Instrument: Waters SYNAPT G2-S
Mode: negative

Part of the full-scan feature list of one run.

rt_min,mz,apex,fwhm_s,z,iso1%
3.48,489.106,2.1e3,5,1,29
3.48,265.144,2.0e3,5,-,-
3.48,319.141,1.9e3,5,-,-
3.48,407.099,1.8e3,6,-,-
3.48,377.146,1.5e3,5,-,-
3.48,283.129,1.3e3,5,-,-
3.48,285.040,1.3e3,7,-,-
3.48,508.223,1.1e3,7,1,25
3.48,362.164,5.9e2,12,-,-
3.48,327.108,5.3e2,11,-,-
3.48,283.156,4.8e2,13,-,-
3.48,134.894,4.4e2,12,-,-
3.48,527.053,3.3e2,5,-,-
3.51,797.397,4.5e3,4,-,-
3.51,485.172,3.2e3,6,1,16
3.51,569.060,1.8e3,4,-,-
3.51,606.260,1.8e3,7,1,24
3.51,523.127,1.5e3,8,-,-
3.51,627.103,1.2e3,7,-,-
3.51,291.091,1.1e3,26,-,-
3.51,621.085,9.9e2,5,-,-
3.51,569.122,9.5e2,9,-,-
3.51,487.129,9.4e2,7,-,-
3.51,369.193,7.2e2,6,-,-
3.51,628.244,6.5e2,7,1,38
3.51,315.088,5.8e2,4,-,-
3.51,297.173,5.6e2,5,-,-
3.51,517.162,5.3e2,6,-,-
3.51,718.181,4.9e2,5,-,-
3.51,477.103,4.8e2,10,-,-
3.51,280.066,4.8e2,9,-,-
3.51,471.161,3.6e2,6,-,-
3.51,486.120,3.2e2,6,-,-
3.53,433.115,4.0e3,5,-,-
3.53,455.192,3.6e3,7,1,20
3.53,141.092,2.1e3,5,-,-
3.53,365.088,1.5e3,3,-,-
3.53,256.155,9.3e2,4,-,-
3.53,565.030,8.7e2,5,-,-
3.53,289.166,6.7e2,9,-,-
